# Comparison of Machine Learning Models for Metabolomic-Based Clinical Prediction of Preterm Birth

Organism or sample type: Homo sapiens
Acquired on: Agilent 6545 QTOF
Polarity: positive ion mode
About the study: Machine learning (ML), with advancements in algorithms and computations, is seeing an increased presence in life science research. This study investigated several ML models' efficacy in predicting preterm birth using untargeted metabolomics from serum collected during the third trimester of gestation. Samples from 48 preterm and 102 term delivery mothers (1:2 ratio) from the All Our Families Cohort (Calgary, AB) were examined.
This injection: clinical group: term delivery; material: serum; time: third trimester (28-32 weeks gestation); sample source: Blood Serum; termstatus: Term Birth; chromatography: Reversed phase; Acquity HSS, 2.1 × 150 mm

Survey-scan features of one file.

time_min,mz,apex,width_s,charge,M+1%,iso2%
6.52,339.176,1.8e3,7,1,33,-
6.52,216.195,1.3e3,3,-,-,-
6.52,302.031,9.2e2,4,-,-,-
6.53,219.174,1.3e3,3,-,-,-
6.55,441.255,2.2e3,8,2,43,-
6.55,290.268,9.2e2,3,-,-,-
6.55,219.097,1.2e3,5,-,-,-
6.56,237.145,3.6e3,10,1,15,-
6.56,463.268,1.6e3,8,-,-,-
6.56,251.161,1.2e3,13,-,-,-
6.56,522.331,1.7e3,9,-,-,-
6.57,235.094,3.1e3,4,1,16,-
6.57,146.546,1.1e3,3,-,-,-
6.57,161.059,1.0e3,4,-,-,-
6.57,179.070,9.1e2,3,-,-,-
6.57,178.099,2.6e3,3,1,20,-
6.58,205.122,2.8e3,4,1,13,-
6.58,404.220,9.3e2,9,-,-,-
6.58,121.089,3.3e3,4,-,-,-
6.58,216.099,2.6e3,4,1,17,-
6.59,370.257,4.3e3,3,1,20,-
6.59,241.141,9.4e2,8,-,-,-
6.60,263.124,3.4e3,6,1,15,-
6.60,277.176,1.5e3,4,-,-,-
6.60,278.136,1.1e3,5,-,-,-
6.61,267.120,3.9e3,4,1,13,-
6.61,260.221,1.2e3,4,-,-,-
6.61,295.150,7.1e3,4,1,13,-
6.61,327.212,1.7e3,11,-,-,-
6.61,236.161,1.0e3,4,-,-,-
6.62,305.133,2.9e3,4,1,15,-
6.62,485.281,1.2e3,8,-,-,-
6.62,157.084,8.5e2,46,-,-,-
6.62,261.169,5.9e3,3,1,11,-
6.62,243.158,5.3e3,4,1,12,-
6.62,287.182,3.1e3,4,-,-,-
6.62,170.575,2.8e3,4,2,18,-
6.62,150.062,1.5e3,4,-,-,-
6.62,171.138,1.4e3,4,-,-,-
6.62,387.234,1.2e3,6,-,-,-
6.62,213.044,9.1e2,3,-,-,-
6.63,328.180,1.3e3,12,-,-,-
6.63,299.116,1.1e3,4,-,-,-
6.63,507.294,8.9e2,7,2,60,-
6.63,331.208,4.4e3,6,1,14,-
6.64,214.143,5.9e3,4,1,11,-
6.65,352.172,4.0e3,3,1,16,-
6.66,278.172,2.0e3,4,-,-,-
6.66,256.190,1.9e3,3,-,-,-
6.66,269.113,1.9e3,3,-,-,-
6.66,310.198,1.1e3,4,-,-,-
6.66,176.107,8.9e2,6,-,-,-
6.66,198.088,8.5e2,6,-,-,-
6.66,281.135,1.4e3,6,-,-,-
6.67,241.176,1.6e3,3,-,-,-
6.68,311.145,9.6e2,9,-,-,-
6.68,366.219,1.3e3,5,-,-,-
6.68,257.135,9.1e2,7,-,-,-
6.69,315.263,9.7e2,3,-,-,-
6.69,331.150,9.2e2,5,-,-,-
6.69,123.080,1.4e3,20,-,-,-
6.70,653.406,6.7e3,8,1,23,-
6.70,294.195,5.9e3,3,1,19,-
6.70,285.166,2.7e3,6,1,16,-
6.70,183.101,1.6e3,14,-,-,-
6.71,252.121,1.6e3,4,-,-,-
6.71,313.161,4.3e3,5,1,13,-
6.71,101.950,1.2e3,60,-,-,-
6.71,247.130,1.2e3,12,-,-,-
6.72,248.128,1.7e3,4,-,-,-
6.72,360.712,1.2e3,10,-,-,-
6.72,119.085,6.1e3,3,1,8,-
6.73,375.234,4.0e3,7,-,-,-
6.73,271.114,3.0e3,5,1,12,-
6.73,697.432,4.0e3,8,1,28,-
6.73,360.211,3.4e3,8,-,-,-
6.74,238.142,1.6e3,5,-,-,-
6.74,263.161,1.3e3,4,1,24,-
6.74,207.098,1.6e3,4,-,-,-
6.76,741.458,2.0e3,8,1,31,-
6.76,301.161,1.5e3,6,-,-,-
6.76,269.171,9.6e2,4,-,-,-
6.77,382.224,4.4e3,9,2,40,-
6.77,297.130,2.9e3,4,1,14,-
6.77,340.210,1.5e3,3,-,-,-
6.77,406.218,1.2e3,8,-,-,-
6.77,199.132,1.1e3,4,-,-,-
6.77,579.333,9.6e2,10,1,34,-
6.77,255.090,9.0e2,5,-,-,-
6.78,404.739,1.8e3,9,-,-,-
6.78,148.562,1.3e3,3,-,-,-
6.78,237.145,3.4e3,4,-,-,-
6.78,261.108,3.1e3,4,1,13,-
6.78,419.259,2.1e3,8,1,26,-
6.79,227.125,1.4e3,4,-,-,-
6.79,244.262,1.2e3,5,-,-,-
6.79,334.236,1.0e3,4,-,-,-
6.79,237.109,2.9e3,8,1,14,-
6.79,158.153,1.0e3,5,-,-,-
6.79,785.484,1.0e3,9,1,46,-
6.80,404.237,4.5e3,9,1,13,-
6.80,142.122,1.2e3,4,-,-,-
6.81,112.059,1.1e3,4,-,-,-
6.81,323.181,1.1e3,7,-,-,-
6.81,399.197,2.8e3,3,1,20,-
6.81,329.192,2.8e3,7,1,19,-
6.81,623.359,1.0e3,10,-,-,-
6.82,267.120,5.8e3,3,1,11,-
6.82,249.145,3.7e3,4,1,17,-
6.82,178.123,1.2e3,4,-,-,-
6.82,142.976,9.0e2,45,-,-,-
6.83,217.081,2.3e3,4,-,-,-
6.83,345.187,1.5e3,5,-,-,-
6.83,231.098,1.2e3,5,-,-,-
6.83,210.147,8.6e2,7,-,-,-
6.83,426.250,3.6e3,9,2,47,-
6.83,126.548,2.5e3,3,-,-,-
6.83,277.104,2.2e3,4,1,17,-
6.83,234.109,1.3e3,4,-,-,-
6.83,423.772,1.2e3,8,-,-,-
6.83,292.189,9.8e2,5,-,-,-
6.84,370.257,4.5e3,3,1,19,-
6.84,155.106,1.4e3,5,-,-,-
6.84,294.167,1.1e3,4,-,-,-
6.85,271.189,1.2e3,3,-,-,-
6.85,219.174,1.3e3,4,-,-,-
6.85,164.077,1.1e3,3,-,-,-
6.86,463.286,1.1e3,6,1,26,-
6.86,445.785,9.3e2,9,-,-,-
6.87,448.263,3.4e3,8,2,43,-
6.87,277.140,2.8e3,6,1,18,-
6.88,186.956,1.0e3,78,-,-,-
6.88,96.960,8.8e2,59,-,-,-
6.88,327.176,6.4e3,5,-,-,-
6.88,470.276,2.8e3,8,2,45,-
6.89,389.213,2.1e3,7,-,-,-
6.89,411.226,9.5e2,10,-,-,-
6.89,315.177,8.5e2,5,-,-,-
6.89,242.175,4.9e3,3,1,14,-
6.89,492.289,2.1e3,9,2,44,-
6.90,369.141,2.7e3,4,1,21,-
6.90,373.218,1.4e3,7,-,-,-
6.90,337.124,2.6e3,4,1,17,-
6.91,263.161,2.7e3,4,-,-,-
6.91,238.145,1.8e3,4,-,-,-
6.91,514.302,1.3e3,9,2,55,-
6.92,230.175,1.9e3,5,-,-,-
6.92,195.138,3.7e3,5,1,15,-
6.92,302.044,1.9e3,5,-,-,-
6.92,219.097,1.1e3,6,-,-,-
6.92,202.120,9.9e2,3,-,-,-
6.93,125.096,6.3e3,3,1,9,-
6.93,157.122,5.4e3,3,1,11,-
6.93,203.127,3.3e3,3,1,11,-
6.93,153.091,3.0e3,4,1,12,-
6.93,301.197,2.8e3,6,-,-,-
6.93,271.151,2.3e3,4,1,13,-
6.93,465.175,1.4e3,3,-,-,-
6.93,355.171,1.3e3,4,-,-,-
6.93,208.104,1.0e3,3,-,-,-
6.93,112.036,3.1e3,4,-,-,-
6.93,282.101,2.6e3,4,-,-,-
6.93,471.193,2.5e3,3,1,19,-
6.93,458.158,1.2e3,3,-,-,-
6.93,91.054,1.2e3,4,-,-,-
6.94,132.549,5.8e3,4,-,-,-
6.94,288.154,3.0e3,3,1,13,-
6.94,142.056,2.7e3,4,-,-,-
6.94,490.274,2.5e3,2,1,32,-
6.94,107.086,2.0e3,4,-,-,-
6.94,298.073,1.5e3,4,-,-,-
6.94,180.174,1.2e3,4,-,-,-
6.94,198.185,2.6e3,4,1,13,-
6.94,135.080,2.3e3,4,-,-,-
6.94,287.081,1.8e3,7,-,-,-
6.94,162.086,1.0e3,4,-,-,-
6.95,209.117,2.7e3,4,1,13,-
6.95,223.094,2.7e3,3,-,-,-
6.95,241.119,2.2e3,3,1,25,-
6.95,282.138,9.9e2,4,-,-,-
6.95,194.119,8.7e2,6,-,-,-
6.95,536.315,9.9e2,9,2,69,-
6.96,295.151,3.7e3,8,1,16,-
6.96,251.161,2.9e3,13,-,-,-
6.97,433.239,1.4e3,9,1,18,-
6.97,283.113,9.7e2,6,-,-,-
6.97,328.247,9.7e2,4,-,-,-
6.97,423.197,2.7e3,4,1,22,-
6.97,163.038,2.5e3,4,1,14,-
6.97,279.038,2.2e3,4,-,-,-
6.97,417.244,9.4e2,7,-,-,-
6.98,158.153,1.6e3,4,-,-,-
6.98,217.047,1.5e3,3,-,-,-
6.98,355.208,1.4e3,4,-,-,-
6.98,270.962,9.1e2,4,-,-,-
6.98,255.158,8.6e2,10,-,-,-
6.98,316.247,6.5e3,3,1,19,-
6.98,277.132,1.3e3,2,-,-,-
6.98,268.965,9.2e2,4,-,-,-
6.99,252.159,1.2e3,5,-,-,-
6.99,331.207,1.1e3,4,-,-,-
6.99,263.134,2.4e3,3,-,-,-
7.00,337.161,2.6e3,8,-,-,-
7.00,324.213,1.3e3,3,-,-,-
7.00,161.552,9.1e2,4,-,-,-
7.01,367.171,1.6e3,10,1,27,-
7.01,477.265,8.8e2,6,-,-,-
7.02,343.090,9.0e2,4,-,-,-
7.02,327.169,9.0e2,4,-,-,-
7.02,169.086,1.1e3,11,-,-,-
7.02,637.354,1.1e3,3,1,34,-
7.02,266.107,8.6e2,5,-,-,-
7.03,295.114,6.9e3,3,1,12,-
7.03,209.152,9.4e2,6,-,-,-
7.03,381.187,1.8e3,6,-,-,-
7.04,265.140,2.2e3,15,-,-,-
7.04,337.197,1.1e3,5,-,-,-
7.04,193.120,4.3e3,7,-,-,-
7.04,186.148,3.0e3,3,-,-,-
7.05,173.165,1.5e3,4,-,-,-
7.06,233.115,3.4e3,9,1,13,-
7.06,175.075,1.4e3,8,-,-,-
7.07,535.343,2.4e3,9,-,-,-
7.08,292.152,3.3e3,4,-,-,-
7.08,383.202,1.1e3,6,-,-,-
7.08,236.161,7.1e3,8,1,13,-
7.08,421.181,1.9e3,4,1,20,-
7.08,133.065,1.4e3,4,-,-,-
7.08,214.180,1.1e3,7,-,-,-
7.08,119.085,9.8e2,5,-,-,-
7.09,221.114,2.8e3,5,-,-,-
7.09,223.130,1.9e3,6,1,18,-
7.09,151.075,8.6e2,4,-,-,-
7.09,491.317,1.6e3,9,-,-,-
7.09,189.022,1.5e3,3,-,-,-
7.09,230.048,1.5e3,3,-,-,-
7.09,244.040,1.1e3,4,-,-,-
7.09,235.027,1.0e3,4,-,-,-
7.09,326.194,1.0e3,4,-,-,-
7.09,367.720,9.6e2,8,-,-,-
7.10,623.396,4.6e3,9,1,24,5
7.10,579.369,3.6e3,10,1,27,-
7.10,291.119,1.2e3,4,-,-,-
7.10,279.156,6.5e3,4,1,15,-
7.11,315.177,4.9e3,4,1,14,-
7.11,667.422,4.6e3,9,1,31,6
7.11,253.104,2.0e3,4,1,13,-
7.11,285.129,1.7e3,4,-,-,-
7.12,291.156,2.0e3,6,-,-,-
7.12,712.451,1.0e3,10,1,23,-
7.13,128.951,1.7e3,79,-,-,-
7.13,327.176,1.1e3,4,-,-,-
7.14,90.507,2.9e3,49,-,-,-
7.14,408.767,8.9e2,10,-,-,-
7.15,389.232,4.4e3,7,2,40,-
7.15,367.218,3.6e3,8,-,-,-
7.15,711.448,3.2e3,9,-,-,-
7.15,411.244,4.3e3,9,2,39,-
7.15,433.759,1.7e3,9,-,-,-
7.15,430.780,1.1e3,9,-,-,-
7.16,270.205,3.4e3,3,1,17,-
7.16,455.271,3.3e3,10,2,47,-
7.16,145.065,1.3e3,4,-,-,-
7.16,292.188,4.5e3,3,1,15,-
7.16,209.114,2.1e3,5,-,-,-
7.16,452.793,1.0e3,10,2,49,-
7.16,422.266,8.7e2,10,2,44,-
7.17,755.474,2.1e3,9,-,-,-
7.17,407.202,1.7e3,8,1,35,-
7.17,537.302,1.5e3,2,-,-,-
7.17,583.307,1.3e3,4,1,32,-
7.18,286.957,1.0e3,3,-,-,-
7.18,171.101,3.9e3,4,-,-,-
7.18,366.216,2.7e3,3,-,-,-
7.18,799.500,1.3e3,8,1,35,-
7.18,169.594,1.3e3,4,-,-,-
7.18,284.960,9.3e2,4,-,-,-
7.19,239.163,6.5e3,3,1,15,-
7.19,382.143,3.1e3,6,1,14,-
7.19,329.102,2.8e3,4,1,15,42
7.19,602.273,2.4e3,3,-,-,-
7.19,609.291,2.4e3,3,1,26,-
7.19,292.211,2.3e3,4,1,15,-
7.19,603.279,1.9e3,3,1,25,49
7.19,320.182,1.6e3,4,-,-,-
7.19,185.569,1.4e3,4,-,-,-
7.19,243.090,9.7e2,4,-,-,-
7.19,107.085,9.4e2,4,-,-,-
7.19,359.136,4.8e3,4,1,14,-
7.19,615.307,4.0e3,3,1,26,-
7.19,125.096,3.4e3,4,-,-,-
7.19,889.485,3.0e3,2,1,33,-
7.19,328.095,2.9e3,4,-,-,-
7.19,158.153,2.3e3,4,-,-,-
7.19,221.153,2.3e3,3,-,-,-
7.19,376.126,1.2e3,5,-,-,-
7.19,300.197,1.0e3,4,-,-,-
7.20,301.198,6.0e3,7,1,13,-
7.20,209.048,1.3e3,4,-,-,-
7.20,474.806,9.6e2,9,-,-,-
7.20,373.218,2.7e3,6,-,-,-
7.20,369.122,1.2e3,4,-,-,-
7.21,477.285,3.0e3,9,2,52,-
7.21,321.165,1.2e3,16,-,-,-
7.22,648.333,2.2e3,4,1,35,-
7.22,277.118,1.7e3,3,2,27,-
7.22,252.635,1.4e3,3,-,-,-
7.22,521.811,1.0e3,10,-,-,-
7.22,535.286,1.0e3,4,-,-,-
7.22,626.351,3.5e3,3,1,32,-
7.22,499.297,2.6e3,10,2,52,-
7.22,324.213,2.0e3,5,1,21,-
7.22,138.549,1.3e3,3,-,-,-
7.23,466.315,5.7e3,3,1,23,-
7.23,421.182,4.2e3,4,1,20,-
7.23,160.544,1.5e3,3,-,-,-
7.23,412.283,1.5e3,3,1,29,-
7.23,448.303,9.8e2,4,-,-,-
7.24,488.297,5.2e3,3,1,25,7
7.24,430.294,1.3e3,4,-,-,-
7.24,565.337,1.2e3,8,2,60,-
7.24,391.208,1.2e3,5,-,-,-
7.24,285.166,9.4e2,8,-,-,-
7.24,330.263,9.4e2,4,-,-,-
7.24,313.160,1.7e3,4,1,20,-
7.24,543.323,1.5e3,10,2,64,-
7.24,263.088,1.3e3,4,-,-,-
7.25,249.108,2.3e3,6,2,22,-
7.25,521.311,2.2e3,10,-,-,-
7.25,531.282,1.7e3,3,1,27,-
7.25,285.070,1.4e3,4,-,-,-
7.25,358.181,1.3e3,3,2,31,-
7.25,361.710,1.0e3,3,2,53,-
7.25,223.130,9.4e2,9,-,-,-
7.25,253.104,9.4e2,5,-,-,-
7.26,219.159,6.1e3,3,1,13,-
7.26,172.027,3.0e3,5,-,-,-
7.26,339.176,1.7e3,5,-,-,-
7.26,109.101,1.3e3,5,-,-,-
7.26,131.001,5.8e3,5,-,-,-
7.26,241.140,5.1e3,4,1,14,-
7.26,127.112,4.8e3,5,1,8,-
7.26,309.166,4.0e3,4,-,-,-
7.26,375.220,2.1e3,3,2,45,-
7.26,188.000,2.0e3,4,-,-,-
7.26,313.096,1.8e3,5,-,-,-
7.26,521.262,1.8e3,3,1,24,-
7.26,230.143,1.2e3,3,2,29,-
7.27,345.223,5.6e3,7,-,-,-
7.27,320.100,3.4e3,4,1,14,-
7.27,255.114,2.1e3,4,1,14,27
7.27,411.197,1.6e3,5,-,-,-
7.27,490.220,1.2e3,3,-,-,-
7.27,397.182,9.8e2,4,-,-,-
7.27,371.097,8.9e2,4,-,-,-
7.27,157.083,8.7e2,10,-,-,-
7.27,327.140,8.6e2,6,-,-,-
7.27,57.069,2.0e3,5,-,-,-
7.27,150.072,1.8e3,4,-,-,-
7.27,408.234,1.0e3,3,-,-,-
7.27,587.348,8.9e2,8,2,58,-
7.28,342.151,1.0e3,4,1,33,-
7.29,170.083,1.3e3,5,-,-,-
7.29,283.151,9.5e2,6,-,-,-
7.29,462.261,9.6e2,10,2,56,-
7.30,499.249,1.4e3,4,1,23,-
7.30,484.273,9.4e2,9,-,-,-
7.30,265.176,5.4e3,6,1,16,-
7.30,410.289,1.7e3,3,1,30,-
7.31,418.234,1.0e3,10,2,40,-
7.31,295.069,1.3e3,3,-,-,-
7.31,440.247,9.7e2,10,-,-,-
7.32,433.275,5.3e3,11,-,-,-
7.32,247.130,3.1e3,4,-,-,-
7.34,219.098,8.5e2,8,-,-,-
7.35,477.300,3.2e3,10,-,-,-
7.35,193.120,1.5e3,5,-,-,-
7.35,346.223,1.3e3,6,-,-,-
7.35,329.194,3.2e3,4,1,18,-
7.35,353.189,1.5e3,12,-,-,-
7.35,91.504,1.1e3,9,-,-,-
7.35,255.156,1.0e3,5,-,-,-
7.36,163.075,5.4e3,4,1,12,-
7.36,239.127,5.3e3,4,-,-,-
7.36,296.255,2.0e3,4,1,18,-
7.36,105.033,1.3e3,4,-,-,-
7.36,337.197,1.2e3,6,-,-,-
7.36,499.230,9.9e2,3,-,-,-
7.36,434.278,9.0e2,12,-,-,-
7.36,323.079,1.3e3,4,-,-,-
7.36,275.123,1.2e3,5,-,-,-
7.36,206.088,1.2e3,3,-,-,-
7.36,142.976,8.9e2,8,-,-,-
7.37,390.249,2.7e3,4,1,21,-
7.37,355.210,1.8e3,4,-,-,-
7.37,159.554,1.8e3,4,-,-,-
7.37,69.994,1.7e3,8,-,-,-
7.37,259.129,8.6e2,4,-,-,-
7.37,169.053,1.9e3,3,-,-,-
7.37,271.050,1.7e3,3,-,-,-
